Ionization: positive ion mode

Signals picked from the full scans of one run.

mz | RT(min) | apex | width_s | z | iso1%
757.408 | 15.46 | 2.2e2 | 7 | - | -
783.456 | 15.47 | 1.9e3 | 6 | 1 | 53
806.526 | 15.47 | 2.5e2 | 6 | 1 | 46
789.482 | 15.54 | 2.7e2 | 11 | 1 | 49
773.507 | 15.55 | 8.5e2 | 12 | 1 | 49
589.474 | 15.55 | 4.7e2 | 29 | 1 | 44
768.548 | 15.56 | 5.7e2 | 14 | 1 | 48
782.558 | 15.56 | 3.8e2 | 22 | 1 | 53
616.407 | 15.56 | 2.1e2 | 5 | - | -
653.252 | 15.56 | 2.0e2 | 7 | - | -
617.411 | 15.57 | 8.2e2 | 7 | 1 | 46
633.407 | 15.57 | 2.8e2 | 7 | 1 | 59
317.205 | 15.57 | 2.4e2 | 7 | 1 | 33
181.119 | 15.57 | 2.1e2 | 7 | 1 | 15
600.409 | 15.58 | 7.1e2 | 6 | - | -
601.415 | 15.58 | 4.7e2 | 6 | 1 | 31
599.405 | 15.58 | 4.4e2 | 6 | - | -
383.250 | 15.58 | 2.4e2 | 8 | 1 | 29
615.394 | 15.58 | 2.1e2 | 4 | - | -
827.484 | 15.61 | 7.0e2 | 7 | 1 | 51
615.487 | 15.62 | 5.4e2 | 12 | 1 | 47
639.275 | 15.62 | 2.3e2 | 6 | - | -
800.526 | 15.64 | 4.1e2 | 13 | - | -
794.566 | 15.64 | 4.7e2 | 13 | 1 | 53
799.524 | 15.66 | 9.4e2 | 11 | - | -
803.483 | 15.67 | 1.1e3 | 6 | 1 | 53
669.280 | 15.68 | 4.4e3 | 6 | 1 | 42
668.275 | 15.68 | 9.3e2 | 6 | - | -
798.526 | 15.68 | 7.9e2 | 6 | - | -
819.459 | 15.68 | 3.2e2 | 6 | 1 | 52
805.496 | 15.69 | 2.4e2 | 8 | - | -
801.477 | 15.70 | 3.6e2 | 6 | 1 | 46
796.532 | 15.74 | 2.1e2 | 10 | - | -
637.255 | 15.75 | 3.5e3 | 6 | 1 | 45
659.241 | 15.75 | 2.4e2 | 5 | 1 | 41
787.488 | 15.76 | 6.0e2 | 5 | 1 | 51
782.552 | 15.76 | 3.5e2 | 9 | 1 | 53
747.492 | 15.76 | 2.1e2 | 5 | 1 | 59
585.441 | 15.77 | 5.5e2 | 6 | 1 | 44
803.453 | 15.80 | 3.5e2 | 7 | 1 | 59
798.492 | 15.81 | 3.4e2 | 6 | - | -
758.448 | 15.81 | 2.1e2 | 5 | - | -
845.474 | 15.82 | 8.1e2 | 6 | 1 | 50
852.572 | 15.82 | 3.7e2 | 5 | 1 | 60
789.503 | 15.82 | 2.4e2 | 7 | 1 | 51
838.550 | 15.82 | 2.2e2 | 6 | 1 | 48
829.497 | 15.83 | 3.1e3 | 6 | 1 | 46
824.541 | 15.83 | 2.9e3 | 6 | 1 | 50
529.380 | 15.83 | 6.2e2 | 5 | 1 | 39
771.496 | 15.83 | 4.2e2 | 5 | 1 | 56
609.442 | 15.83 | 3.6e2 | 5 | 1 | 44
627.455 | 15.83 | 3.3e2 | 5 | 1 | 46
743.423 | 15.83 | 2.5e2 | 5 | 1 | 49
673.423 | 15.83 | 2.2e2 | 6 | 1 | 63
827.488 | 15.86 | 7.3e2 | 5 | 1 | 50
822.529 | 15.88 | 4.0e2 | 6 | 1 | 50
801.448 | 15.88 | 2.1e2 | 6 | 1 | 53
639.272 | 15.89 | 4.7e2 | 9 | 1 | 44
583.424 | 15.89 | 4.6e2 | 6 | 1 | 42
785.474 | 15.90 | 6.8e2 | 6 | 1 | 47
786.475 | 15.90 | 3.2e2 | 9 | 1 | 76
284.288 | 15.93 | 5.3e2 | 7 | 1 | 24
669.251 | 15.93 | 3.2e2 | 5 | 1 | 42
782.541 | 15.93 | 2.3e2 | 4 | - | -
611.457 | 15.94 | 1.9e3 | 6 | 1 | 45
813.504 | 15.94 | 1.3e3 | 6 | 1 | 48
637.259 | 15.94 | 8.6e2 | 5 | 1 | 46
773.509 | 15.94 | 6.1e2 | 6 | 1 | 53
756.538 | 15.94 | 3.7e2 | 18 | 1 | 45
755.500 | 15.94 | 2.2e2 | 6 | - | -
808.546 | 15.95 | 3.3e2 | 6 | 1 | 45
600.409 | 15.97 | 6.5e2 | 5 | - | -
617.411 | 15.97 | 5.7e2 | 5 | 1 | 43
633.408 | 15.97 | 2.5e2 | 6 | 1 | 45
599.403 | 15.97 | 3.8e2 | 5 | - | -
317.205 | 15.97 | 2.0e2 | 6 | - | -
383.252 | 15.97 | 2.0e2 | 6 | - | -
623.275 | 15.98 | 3.7e3 | 7 | 1 | 44
937.576 | 15.98 | 7.3e2 | 14 | 1 | 52
181.119 | 15.98 | 2.8e2 | 6 | 1 | 18
615.403 | 15.98 | 2.1e2 | 6 | - | -
591.490 | 15.99 | 5.1e2 | 13 | 1 | 41
310.303 | 16.00 | 8.3e2 | 7 | 1 | 27
932.621 | 16.00 | 5.4e2 | 14 | 1 | 64
622.270 | 16.01 | 7.4e2 | 11 | - | -
811.488 | 16.04 | 1.6e3 | 5 | 1 | 52
609.442 | 16.04 | 1.3e3 | 5 | 1 | 44
627.454 | 16.04 | 4.3e2 | 5 | 1 | 42
789.503 | 16.04 | 3.5e2 | 5 | 1 | 50
827.464 | 16.04 | 3.5e2 | 6 | 1 | 57
785.442 | 16.04 | 2.3e2 | 4 | - | -
806.533 | 16.05 | 5.8e2 | 5 | 1 | 47
789.509 | 16.05 | 3.7e2 | 5 | 1 | 48
781.549 | 16.12 | 3.0e2 | 11 | - | -
843.513 | 16.13 | 2.4e2 | 5 | 1 | 52
780.544 | 16.16 | 5.9e2 | 13 | - | -
147.930 | 16.20 | 3.3e2 | 66 | - | -
149.929 | 16.21 | 3.1e2 | 70 | - | -
101.068 | 16.22 | 5.1e2 | 57 | 1 | 10
629.272 | 16.26 | 3.6e2 | 5 | 1 | 48
